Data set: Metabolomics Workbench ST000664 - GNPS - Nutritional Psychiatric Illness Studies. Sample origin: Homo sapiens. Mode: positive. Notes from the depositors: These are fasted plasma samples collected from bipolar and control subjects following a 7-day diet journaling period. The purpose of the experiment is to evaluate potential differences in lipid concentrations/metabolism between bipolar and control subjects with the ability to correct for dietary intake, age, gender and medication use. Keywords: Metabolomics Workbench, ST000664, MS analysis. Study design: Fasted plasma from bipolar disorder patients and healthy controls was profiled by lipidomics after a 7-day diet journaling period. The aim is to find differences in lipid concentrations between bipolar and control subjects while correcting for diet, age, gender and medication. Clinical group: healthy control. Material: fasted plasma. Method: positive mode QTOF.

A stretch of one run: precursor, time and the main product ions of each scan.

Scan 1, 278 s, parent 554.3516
strong, 33-100%: 217.019 | medium, 8-33%: 554.349 | weak, 0-8%: 223.058	266.999	355.066	360.318	360.338	371.100	376.310	494.267

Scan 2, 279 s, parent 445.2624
strong, 33-100%: 427.251 | medium, 8-33%: 179.000 | weak, 0-8%: 59.063	100.113	164.986	180.983	195.000	195.035	247.060	296.979	297.008	301.147	427.047	428.364	428.377

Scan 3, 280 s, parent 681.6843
strong, 33-100%: 344.353	621.309	664.454 | medium, 8-33%: 496.272	552.327	608.392	621.410 | weak, 0-8%: 59.061	195.037	326.314	495.245	495.270	551.321	607.379	607.403	608.421	619.412	619.430	621.462	622.049	664.502	681.694

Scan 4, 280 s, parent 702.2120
strong, 33-100%: 341.020	355.070	371.100	429.088	445.124	702.207 | medium, 8-33%: 223.062	266.998	281.051	297.080	667.181 | weak, 0-8%: 73.050	207.029	268.979	285.009	299.067	315.089	359.033	443.693	445.161	503.100	685.172

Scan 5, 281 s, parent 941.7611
strong, 33-100%: 657.474	941.759 | medium, 8-33%: 924.732 | weak, 0-8%: 117.091	175.132	233.174	291.216	349.257	407.303

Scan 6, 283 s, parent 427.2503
strong, 33-100%: 427.252 | medium, 8-33%: 164.986	179.001	247.064 | weak, 0-8%: 180.980	194.995	197.011	217.018	232.987	261.080	262.982	263.060	265.074	279.086	329.141

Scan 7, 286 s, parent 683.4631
strong, 33-100%: 500.445	623.319	624.437 | medium, 8-33%: 510.189	511.195	566.246	567.256	622.309 | weak, 0-8%: 59.062	223.047	280.120	454.129	455.122	455.150	460.446	509.189	567.222	601.424	621.322	624.336	643.300	666.464

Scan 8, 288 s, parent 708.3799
strong, 33-100%: 708.378 | medium, 8-33%: 88.077	621.309 | weak, 0-8%: 509.188	565.247

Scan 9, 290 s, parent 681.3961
strong, 33-100%: 621.312 | medium, 8-33%: 509.188	565.248 | weak, 0-8%: 59.064	223.053	271.207	279.116	335.179	453.126	622.312

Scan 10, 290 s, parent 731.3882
strong, 33-100%: 111.093	731.395 | medium, 8-33%: 184.074 | weak, 0-8%: 96.069	111.057	184.088	227.149

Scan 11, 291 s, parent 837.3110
strong, 33-100%: 643.291	837.316 | medium, 8-33%: 217.019 | weak, 0-8%: 719.294	777.216

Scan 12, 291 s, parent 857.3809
strong, 33-100%: 237.083	857.386 | medium, 8-33%: 195.037 | weak, 0-8%: 116.969

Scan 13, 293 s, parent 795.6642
strong, 33-100%: 483.354	778.644	795.667 | medium, 8-33%: 175.134 | weak, 0-8%: 59.051	117.092	233.174	291.214

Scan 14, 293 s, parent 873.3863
strong, 33-100%: 253.089	679.364 | medium, 8-33%: 59.063	195.035 | weak, 0-8%: 643.307	815.325

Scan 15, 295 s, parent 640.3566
strong, 33-100%: 623.318 | medium, 8-33%: 510.189	511.191	567.255 | weak, 0-8%: 454.127	455.129	566.252	622.312

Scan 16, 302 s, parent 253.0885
strong, 33-100%: 59.063	116.968	195.037 | medium, 8-33%: 253.090 | weak, 0-8%: 88.937	114.953	134.979	152.989

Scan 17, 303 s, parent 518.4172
strong, 33-100%: 100.112	518.423 | medium, 8-33%: 83.084	324.228	458.013	458.288	483.355	483.405 | weak, 0-8%: 55.054	217.034	341.313	367.334	421.354	431.357	457.274	458.316	458.900	459.256	460.450	501.348	516.736

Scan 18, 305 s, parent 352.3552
strong, 33-100%: 232.983	293.004	352.356 | medium, 8-33%: 135.118	146.876	148.888	250.998	311.021	317.256	335.271 | weak, 0-8%: 81.073	89.060	116.968	131.076	149.098	161.132	248.058	292.013	292.029	310.972	334.138	335.290

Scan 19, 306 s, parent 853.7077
strong, 33-100%: 541.396	836.684	853.708 | medium, 8-33%: 175.132 | weak, 0-8%: 117.093	233.174	291.217	349.259

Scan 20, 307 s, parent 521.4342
strong, 33-100%: 195.035	521.436 | medium, 8-33%: 59.062	252.982	504.416 | weak, 0-8%: 116.967	353.870

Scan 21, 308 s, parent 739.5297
strong, 33-100%: 739.535 | medium, 8-33%: 514.468	556.462	616.404	680.445	680.469	697.517	708.517	719.507 | weak, 0-8%: 184.067	184.082	185.073	556.485	638.447	642.513	660.464	681.562	681.600	697.491	697.534	698.500	722.517

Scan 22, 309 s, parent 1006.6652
strong, 33-100%: 1006.652 | medium, 8-33%: 653.246	765.393	812.610 | weak, 0-8%: 259.166	259.177	487.193	525.251	527.297	543.249	581.324	635.252	638.452	653.271	697.506	698.546	709.304	709.344	731.415	765.351	821.467	944.539

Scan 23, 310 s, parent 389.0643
strong, 33-100%: 195.036 | medium, 8-33%: 116.968	371.053 | weak, 0-8%: 134.978	389.065

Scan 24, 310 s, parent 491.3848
strong, 33-100%: 59.063	456.357	491.390 | weak, 0-8%: 100.113	123.056	195.031

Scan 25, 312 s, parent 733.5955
strong, 33-100%: 184.073	675.541 | medium, 8-33%: 733.593

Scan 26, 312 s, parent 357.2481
strong, 33-100%: 162.949	340.360	348.243	357.252 | medium, 8-33%: 59.065	118.922	136.932	184.075	227.046	236.239	236.975 | weak, 0-8%: 77.043	180.960	222.027	236.231	240.032	294.209	296.992	338.957

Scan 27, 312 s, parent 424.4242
strong, 33-100%: 59.063	424.422 | medium, 8-33%: 149.022	239.153 | weak, 0-8%: 230.247	284.309	389.266	407.335

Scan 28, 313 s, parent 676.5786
strong, 33-100%: 184.074 | medium, 8-33%: 185.077 | weak, 0-8%: 125.000	658.534	674.377

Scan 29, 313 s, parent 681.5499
strong, 33-100%: 622.477	664.445	681.555 | medium, 8-33%: 184.076	331.133	492.471	496.288	498.488	552.312	608.377	608.409	639.322	664.480 | weak, 0-8%: 59.062	433.156	439.183	495.257	496.261	552.352	565.221	583.268	621.316

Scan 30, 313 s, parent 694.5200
strong, 33-100%: 579.537	694.514 | medium, 8-33%: 492.470	654.417	677.450 | weak, 0-8%: 253.255	280.267	327.287	407.255	458.416	474.462	474.478	492.492	624.415	635.440	664.973	665.477

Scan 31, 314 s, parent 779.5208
strong, 33-100%: 697.524 | medium, 8-33%: 184.073	514.451	638.452 | weak, 0-8%: 307.003	381.390	514.472	638.478	698.518	719.266	737.271	748.469	761.508	776.486

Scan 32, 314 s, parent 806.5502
strong, 33-100%: 806.552 | medium, 8-33%: 184.074	661.470 | weak, 0-8%: 222.088	341.122	537.340	550.360	606.396	660.455	662.484	689.442	690.458	690.484	693.438	697.506	706.451	706.487	760.530	760.568	788.516	803.968	804.008

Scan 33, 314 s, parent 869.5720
strong, 33-100%: 675.541 | medium, 8-33%: 184.074	869.574

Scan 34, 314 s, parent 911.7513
strong, 33-100%: 599.438	911.751 | medium, 8-33%: 175.132	894.718 | weak, 0-8%: 117.093	233.174	291.220	309.228	349.258	407.317	675.533

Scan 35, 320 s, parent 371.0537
strong, 33-100%: 116.969	162.947	195.038	329.001	361.755	371.053 | medium, 8-33%: 118.921	180.961	262.254	263.264	268.950	294.990	310.996 | weak, 0-8%: 59.062	59.069	95.098	159.011	184.852	222.025	240.023	265.271	293.001

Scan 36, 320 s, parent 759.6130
strong, 33-100%: 701.558 | medium, 8-33%: 184.073

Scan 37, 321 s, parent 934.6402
strong, 33-100%: 749.425	934.637 | medium, 8-33%: 415.175	471.237	527.300	581.238	637.300	675.353	693.363	731.415	805.486 | weak, 0-8%: 563.227	583.361	619.289	639.424	787.471	843.542	861.550	899.599	917.611	931.627

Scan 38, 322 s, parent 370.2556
strong, 33-100%: 162.947	370.259 | medium, 8-33%: 222.020	240.031	361.254 | weak, 0-8%: 86.094	86.114	93.068	94.064	104.106	109.102	118.921	125.106	136.930	180.959	184.073	262.237	262.253	262.269	264.268	355.262

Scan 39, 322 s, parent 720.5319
strong, 33-100%: 720.536 | medium, 8-33%: 184.072	500.480 | weak, 0-8%: 86.098	100.110	185.073	262.253	280.263	346.011	346.025	461.796	518.483	518.508	558.496	621.299	636.441	650.423	662.508	680.435	691.001	718.109	718.229

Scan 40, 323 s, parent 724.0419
strong, 33-100%: 540.473	664.463	665.478 | medium, 8-33%: 541.479 | weak, 0-8%: 146.980	721.204	724.044

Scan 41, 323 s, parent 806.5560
strong, 33-100%: 806.557 | medium, 8-33%: 184.074	661.465 | weak, 0-8%: 222.090	341.122	537.352	550.350	621.416	621.454	650.431	650.458	660.466	662.470	665.473	690.471	693.469	706.489	724.518	724.548	725.559	748.548	760.544

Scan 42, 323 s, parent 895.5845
strong, 33-100%: 701.560 | medium, 8-33%: 184.073	895.591 | weak, 0-8%: 723.534

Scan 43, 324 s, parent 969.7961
strong, 33-100%: 657.477	969.793 | medium, 8-33%: 952.764 | weak, 0-8%: 117.092	175.133	233.175	291.214	349.255	349.269	407.300	723.556	952.825	953.350

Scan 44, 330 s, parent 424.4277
strong, 33-100%: 59.063	364.258 | medium, 8-33%: 162.946	239.151	250.257	355.253	364.759	418.214 | weak, 0-8%: 86.096	118.919	133.086	149.030	195.040	195.058	222.019	251.251	349.249	355.751	363.094	364.205	394.274	407.324

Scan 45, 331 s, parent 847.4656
strong, 33-100%: 195.036	787.532	847.475 | weak, 0-8%: 184.076	444.210	668.434	711.542	785.459	788.534	812.474

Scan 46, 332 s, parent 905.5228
strong, 33-100%: 711.533 | medium, 8-33%: 652.463 | weak, 0-8%: 528.479

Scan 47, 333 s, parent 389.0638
strong, 33-100%: 195.037 | medium, 8-33%: 116.968	371.056 | weak, 0-8%: 134.979	389.068

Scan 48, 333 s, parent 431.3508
strong, 33-100%: 195.037	237.084 | medium, 8-33%: 116.969	167.071 | weak, 0-8%: 134.979	151.075	152.992	165.055	165.090	166.096	167.095	207.101	221.119	413.338

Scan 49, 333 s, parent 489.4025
strong, 33-100%: 489.405 | medium, 8-33%: 59.064	195.038	237.086 | weak, 0-8%: 116.970	134.973	237.109	253.091	295.129	295.144	324.920	328.259	337.119	431.343	431.374

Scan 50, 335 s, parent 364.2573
strong, 33-100%: 162.949	170.131	355.259 | medium, 8-33%: 355.242	355.278

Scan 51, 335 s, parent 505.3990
strong, 33-100%: 59.063	505.399 | medium, 8-33%: 311.146	470.387 | weak, 0-8%: 195.039	311.108

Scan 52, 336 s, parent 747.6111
strong, 33-100%: 184.072	689.558 | weak, 0-8%: 689.644

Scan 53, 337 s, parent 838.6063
strong, 33-100%: 780.552 | medium, 8-33%: 184.073	838.604 | weak, 0-8%: 561.518	753.520

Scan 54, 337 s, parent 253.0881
strong, 33-100%: 59.063	116.968	195.036 | medium, 8-33%: 253.090 | weak, 0-8%: 88.938	114.952	134.979	152.989

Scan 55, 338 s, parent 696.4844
strong, 33-100%: 679.455	696.483 | medium, 8-33%: 119.085	581.535 | weak, 0-8%: 133.068	580.531	623.376

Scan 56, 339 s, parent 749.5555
strong, 33-100%: 749.553 | medium, 8-33%: 566.487	690.480 | weak, 0-8%: 146.982	184.073	185.075	502.329	526.500	690.561	691.544	747.128

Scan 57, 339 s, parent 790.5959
strong, 33-100%: 732.542 | medium, 8-33%: 184.073	731.540 | weak, 0-8%: 185.076	186.077	601.524

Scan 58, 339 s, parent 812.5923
strong, 33-100%: 754.535 | medium, 8-33%: 184.074	812.586 | weak, 0-8%: 627.523	752.537

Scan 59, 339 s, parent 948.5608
strong, 33-100%: 754.532 | medium, 8-33%: 184.073	753.518	948.571 | weak, 0-8%: 613.539	752.512

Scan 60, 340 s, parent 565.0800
strong, 33-100%: 371.054 | medium, 8-33%: 195.036	329.008	565.084 | weak, 0-8%: 116.971	268.946	310.998	353.045

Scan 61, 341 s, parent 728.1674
strong, 33-100%: 184.074 | medium, 8-33%: 185.076 | weak, 0-8%: 86.099	124.999	710.562	725.534	726.238

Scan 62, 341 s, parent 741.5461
strong, 33-100%: 682.480	741.547 | medium, 8-33%: 184.073	558.484	730.531 | weak, 0-8%: 146.978	195.037	310.284	336.244	547.464	569.449	693.433	693.459	730.498	731.540

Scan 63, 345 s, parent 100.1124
strong, 33-100%: 55.057	83.088	100.114 | weak, 0-8%: 53.040
